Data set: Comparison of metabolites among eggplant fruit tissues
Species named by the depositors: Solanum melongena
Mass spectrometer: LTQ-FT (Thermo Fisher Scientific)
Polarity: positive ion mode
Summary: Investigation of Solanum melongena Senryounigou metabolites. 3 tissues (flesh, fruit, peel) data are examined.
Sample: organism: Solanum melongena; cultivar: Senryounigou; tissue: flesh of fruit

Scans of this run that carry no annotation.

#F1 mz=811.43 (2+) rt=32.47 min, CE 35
strong (>30%): 680.08 736.68
medium (5-30%): 666.07 681.07 722.41 723.04 727.68 737.56 788.17 793.27 994.48 1065.61 1164.58 1165.59 1221.66
weak (<5%): 728.56 789.05 1222.65

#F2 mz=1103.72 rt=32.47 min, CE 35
strong (>30%): 665.33 666.44 1043.48
medium (5-30%): 339.27 485.42 486.28 536.26 607.36 647.39 648.44 667.50 859.55 892.40 893.32 1044.51 1045.58 1083.75 1084.74
weak (<5%): 391.34 504.46 834.73 1085.75

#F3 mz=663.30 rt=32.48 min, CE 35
strong (>30%): 435.40 453.32 470.99
medium (5-30%): 281.28 291.09 339.58 417.41 454.32 645.28
weak (<5%): 391.50 452.22 627.19 644.42

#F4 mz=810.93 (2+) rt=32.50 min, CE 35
strong (>30%): 680.10 736.40 737.06 1164.59
medium (5-30%): 666.09 667.03 681.17 722.60 727.83 738.03 788.17 793.17 994.55 1065.46 1066.55 1165.60 1221.59 1222.69
weak (<5%): 308.22 723.42

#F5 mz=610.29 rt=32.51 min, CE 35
strong (>30%): 397.24 448.27
medium (5-30%): 195.11 236.27 365.22 368.15 398.29 399.23 436.28 449.27 577.32 578.36
weak (<5%): 366.32

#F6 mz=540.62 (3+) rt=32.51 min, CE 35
strong (>30%): 736.64
medium (5-30%): 491.40 509.81 680.09 737.56
weak (<5%): 497.82

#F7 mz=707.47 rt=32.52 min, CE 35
strong (>30%): 595.49
medium (5-30%): 596.53

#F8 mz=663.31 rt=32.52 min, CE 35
strong (>30%): 453.30 471.17
medium (5-30%): 273.20 281.16 291.32 309.23 417.41 435.33 644.96

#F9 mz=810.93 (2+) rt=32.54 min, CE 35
strong (>30%): 680.13 736.62 737.55
medium (5-30%): 666.08 667.04 681.08 722.46 723.10 727.75 788.11 789.12 1065.55 1164.62 1165.67 1166.69 1221.65 1222.61
weak (<5%): 308.24 793.05 794.20 1066.65

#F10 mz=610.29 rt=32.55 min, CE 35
strong (>30%): 397.20 448.24
medium (5-30%): 195.09 236.28 365.18 366.26 368.24 398.29 436.34 449.28 577.33 578.35
weak (<5%): 395.44

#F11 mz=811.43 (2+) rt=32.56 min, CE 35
strong (>30%): 680.08 736.67
medium (5-30%): 665.90 666.63 681.20 722.66 737.56 788.24 793.14 1065.63 1164.57 1165.54 1221.50 1222.64
weak (<5%): 727.71 1066.62

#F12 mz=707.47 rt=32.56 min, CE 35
strong (>30%): 595.51
medium (5-30%): 596.48

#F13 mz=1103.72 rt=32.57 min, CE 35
strong (>30%): 665.32 666.33 1043.53
medium (5-30%): 339.20 485.35 486.26 536.16 607.26 647.35 648.50 667.42 745.39 834.43 892.49 893.38 1044.58 1045.56 1083.67 1084.66 1085.67
weak (<5%): 632.37

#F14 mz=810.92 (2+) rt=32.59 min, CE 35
strong (>30%): 680.09 736.63
medium (5-30%): 666.07 681.03 722.70 727.81 728.58 737.46 788.22 793.47 1065.61 1066.53 1164.53 1165.50 1166.57 1221.60 1222.76
weak (<5%): 723.50 738.12 792.81 994.49

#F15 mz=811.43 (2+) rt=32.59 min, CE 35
strong (>30%): 680.06 736.61
medium (5-30%): 665.88 666.58 681.03 722.59 727.67 737.58 787.87 788.48 793.71 994.57 1065.53 1066.66 1164.61 1165.59 1221.59 1222.55
weak (<5%): 792.97 1166.67

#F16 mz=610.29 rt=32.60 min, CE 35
strong (>30%): 397.22 448.30
medium (5-30%): 195.17 236.29 365.29 368.33 398.38 436.23 449.36 577.36 578.40
weak (<5%): 366.25 399.35

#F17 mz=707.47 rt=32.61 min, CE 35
strong (>30%): 595.51
medium (5-30%): 596.58
weak (<5%): 577.48

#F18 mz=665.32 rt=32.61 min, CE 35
strong (>30%): 293.34 437.34 454.35 455.25 472.50 473.25
medium (5-30%): 283.18 292.49 323.33 393.52 419.46 436.25 453.15 471.07 628.73 629.44 646.18 647.17
weak (<5%): 309.32 321.63 503.85 529.46

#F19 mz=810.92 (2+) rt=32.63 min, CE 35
strong (>30%): 680.07 736.62
medium (5-30%): 665.83 666.56 681.03 722.36 723.08 727.91 737.62 787.91 788.59 793.72 1065.51 1066.55 1164.62 1165.63 1221.60 1222.63
weak (<5%): 792.87 994.50

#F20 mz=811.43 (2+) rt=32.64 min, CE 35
strong (>30%): 680.10 736.63
medium (5-30%): 666.11 681.12 722.44 723.07 727.79 737.58 787.86 788.56 793.65 1065.54 1066.62 1164.60 1165.64 1221.69 1222.63
weak (<5%): 994.58 1166.69

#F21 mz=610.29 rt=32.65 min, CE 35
strong (>30%): 397.19 448.23
medium (5-30%): 195.06 236.22 365.30 368.31 398.22 436.26 449.32 577.34 578.33
weak (<5%): 366.19

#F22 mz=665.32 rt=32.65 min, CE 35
strong (>30%): 293.31 437.37 454.44 455.33 473.25
medium (5-30%): 283.22 419.30 436.29 471.47 472.29 646.25 646.94
weak (<5%): 506.43 647.68

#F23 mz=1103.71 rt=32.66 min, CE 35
strong (>30%): 665.40 666.39
medium (5-30%): 391.34 485.36 486.27 504.35 607.42 608.34 647.39 648.32 667.38 745.49 834.49 892.47 1043.49 1044.61 1045.49 1083.62 1084.61
weak (<5%): 339.32 632.34 891.44

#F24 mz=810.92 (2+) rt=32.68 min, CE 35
strong (>30%): 680.11 736.60
medium (5-30%): 666.06 680.95 722.41 723.08 727.78 737.57 787.93 788.66 793.61 994.58 1065.50 1066.57 1164.64 1165.62 1221.60 1222.67
weak (<5%): 792.91

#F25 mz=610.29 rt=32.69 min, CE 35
strong (>30%): 397.31 448.29
medium (5-30%): 195.08 236.27 365.22 368.26 398.32 436.19 449.30 577.35 578.38
weak (<5%): 366.30 396.25 450.21

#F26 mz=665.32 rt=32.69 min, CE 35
strong (>30%): 437.32 455.25 473.09
medium (5-30%): 283.26 292.76 293.38 419.12 453.07 454.62 628.42 629.46 647.26
weak (<5%): 275.14

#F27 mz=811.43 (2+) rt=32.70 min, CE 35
strong (>30%): 679.82 680.56 736.37 737.11
medium (5-30%): 666.08 667.01 681.58 722.67 723.52 727.69 738.08 788.21 793.11 794.23 994.55 1065.54 1066.55 1164.60 1165.60 1221.60 1222.70
weak (<5%): 789.14

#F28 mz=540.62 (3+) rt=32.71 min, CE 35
strong (>30%): 736.64
medium (5-30%): 491.39 497.94 509.59 680.10 737.54

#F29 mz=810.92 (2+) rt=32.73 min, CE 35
strong (>30%): 666.13 680.07 736.36 737.07
medium (5-30%): 667.07 681.12 722.51 727.75 737.93 788.14 788.99 793.59 994.52 995.60 1065.49 1066.52 1164.62 1165.60 1166.69 1221.63 1222.66
weak (<5%): 780.51

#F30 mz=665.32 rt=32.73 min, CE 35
strong (>30%): 293.26 437.31 454.64 455.27 473.21
medium (5-30%): 283.23 419.40 472.55 646.44 647.13
weak (<5%): 275.29 291.29 436.39

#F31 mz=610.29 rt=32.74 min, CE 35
strong (>30%): 397.24 448.32
medium (5-30%): 195.10 236.19 365.21 368.28 398.32 436.24 449.27 577.34 578.41
weak (<5%): 366.31 395.28

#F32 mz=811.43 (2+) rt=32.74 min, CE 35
strong (>30%): 680.13 736.63
medium (5-30%): 666.23 680.99 722.68 737.55 788.10 789.09 1065.67 1066.64 1164.54 1165.54 1166.63 1221.70 1222.67
weak (<5%): 727.68 793.51 994.44

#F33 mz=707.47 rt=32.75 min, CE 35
strong (>30%): 595.50
medium (5-30%): 596.51

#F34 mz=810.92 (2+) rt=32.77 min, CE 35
strong (>30%): 680.08 736.63
medium (5-30%): 666.07 681.08 722.67 727.75 737.56 787.95 788.59 792.94 793.62 994.51 1065.52 1164.55 1165.65 1221.65 1222.64

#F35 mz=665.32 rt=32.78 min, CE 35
strong (>30%): 293.31 437.32 454.68 455.31 472.66 473.28
medium (5-30%): 275.52 283.18 419.33 436.60 453.16 475.08 629.31 646.43 647.32

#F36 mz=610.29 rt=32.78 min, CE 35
strong (>30%): 397.20 448.30
medium (5-30%): 195.11 236.15 365.22 366.33 368.26 398.29 436.13 449.32 577.37 578.33

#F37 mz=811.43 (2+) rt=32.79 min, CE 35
strong (>30%): 679.91 736.69
medium (5-30%): 666.13 680.56 681.55 722.42 723.23 737.54 788.08 793.28 1065.52 1066.62 1164.53 1165.62 1221.66 1222.60
weak (<5%): 789.01

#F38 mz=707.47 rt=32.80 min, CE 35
strong (>30%): 595.50
medium (5-30%): 596.52

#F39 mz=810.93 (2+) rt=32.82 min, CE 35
strong (>30%): 666.12 680.12 736.37 737.13 788.08
medium (5-30%): 681.04 722.52 723.43 727.61 728.48 738.32 788.96 793.24 794.12 994.44 1065.57 1066.62 1164.55 1165.61 1166.67 1221.56 1222.73

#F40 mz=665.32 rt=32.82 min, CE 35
strong (>30%): 293.33 437.25 455.17 473.17
medium (5-30%): 283.24 419.28 472.47 629.25 646.50 647.54

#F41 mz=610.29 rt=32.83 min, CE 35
strong (>30%): 397.23 448.31
medium (5-30%): 195.14 236.26 365.25 368.26 398.33 436.26 449.30 577.31 578.28

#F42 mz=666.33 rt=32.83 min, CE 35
strong (>30%): 293.32 455.12 473.05
medium (5-30%): 283.29 437.24 456.17 474.17 647.01 648.10
weak (<5%): 294.40 438.32

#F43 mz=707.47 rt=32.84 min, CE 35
strong (>30%): 595.45 596.53
medium (5-30%): 317.28

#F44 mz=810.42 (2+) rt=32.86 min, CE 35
strong (>30%): 680.09 736.65
medium (5-30%): 666.07 680.99 722.65 727.74 737.57 788.16 994.59 1065.55 1164.54 1165.62 1221.64 1222.63
weak (<5%): 667.09 788.98 793.04 1066.57

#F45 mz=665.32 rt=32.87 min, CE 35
strong (>30%): 293.24 437.24 455.29 473.07
medium (5-30%): 283.14 454.54 472.16 629.06 646.99
weak (<5%): 419.24

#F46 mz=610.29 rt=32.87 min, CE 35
strong (>30%): 397.20 448.30
medium (5-30%): 195.12 236.18 365.20 368.19 398.28 436.27 449.33 577.34 578.34
weak (<5%): 366.27 450.29

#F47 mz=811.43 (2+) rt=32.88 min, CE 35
strong (>30%): 680.07 736.61
medium (5-30%): 665.83 666.61 681.09 722.62 727.69 737.59 787.92 788.66 793.39 1065.54 1066.57 1164.62 1165.57 1166.61 1221.60 1222.67
weak (<5%): 794.23 994.53

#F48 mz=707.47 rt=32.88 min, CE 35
strong (>30%): 595.50
medium (5-30%): 317.36 596.50
weak (<5%): 689.56

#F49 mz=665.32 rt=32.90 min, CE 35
strong (>30%): 293.27 437.21 455.13 473.04
medium (5-30%): 283.11 629.28 646.88
weak (<5%): 275.38

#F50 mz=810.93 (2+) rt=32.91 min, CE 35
strong (>30%): 680.09 736.63
medium (5-30%): 665.91 666.65 681.15 722.65 737.59 788.14 793.69 1065.53 1164.53 1165.62 1221.67 1222.62
weak (<5%): 994.59 1066.55

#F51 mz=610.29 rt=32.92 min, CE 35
strong (>30%): 397.28 448.29
medium (5-30%): 195.11 236.14 365.23 368.29 396.42 398.30 436.26 449.29 577.38 578.40
weak (<5%): 366.31 399.39 450.32 592.28

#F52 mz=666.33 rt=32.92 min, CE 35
strong (>30%): 293.30 437.21 455.20 473.03
medium (5-30%): 283.15 294.27 438.27 456.13 474.09 646.81
weak (<5%): 475.12

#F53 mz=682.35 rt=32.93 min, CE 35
strong (>30%): 472.97
medium (5-30%): 455.06 629.33 646.38 647.09 664.04 665.03
weak (<5%): 471.66 569.39 611.35

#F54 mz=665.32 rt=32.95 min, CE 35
strong (>30%): 293.34 437.27 455.16 473.11
medium (5-30%): 275.26 283.23 472.47 629.39 646.55 647.26

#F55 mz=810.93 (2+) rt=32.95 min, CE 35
strong (>30%): 679.85 680.59 736.41 737.07
medium (5-30%): 308.19 665.86 666.59 722.69 727.73 738.09 787.92 788.69 793.17 994.50 1065.55 1066.49 1164.57 1165.61 1166.61 1221.64 1222.58
weak (<5%): 723.54

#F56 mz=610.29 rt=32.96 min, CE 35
strong (>30%): 397.31 448.27
medium (5-30%): 195.07 236.30 365.35 366.34 368.11 396.58 398.27 436.13 449.31 577.33 578.42
weak (<5%): 369.28

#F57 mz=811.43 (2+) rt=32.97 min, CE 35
strong (>30%): 680.08 736.65
medium (5-30%): 666.12 681.12 722.69 737.63 787.92 788.66 793.22 1065.54 1164.64 1165.62 1221.57
weak (<5%): 727.78 1222.56

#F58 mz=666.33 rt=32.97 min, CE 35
strong (>30%): 293.38 455.10 473.11
medium (5-30%): 283.16 294.36 437.22 438.34 456.22 472.41 474.17 647.02 647.66
weak (<5%): 629.35

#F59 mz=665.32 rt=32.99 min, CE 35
strong (>30%): 293.30 437.29 455.16 473.27
medium (5-30%): 283.24 472.66 629.07 646.90
weak (<5%): 275.45 647.62

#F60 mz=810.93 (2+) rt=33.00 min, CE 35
strong (>30%): 680.14 736.66
medium (5-30%): 666.12 681.04 722.63 737.57 788.15 789.06 994.54 1065.44 1164.62 1165.60 1221.65
weak (<5%): 727.96 793.03 793.80 1066.52 1222.59
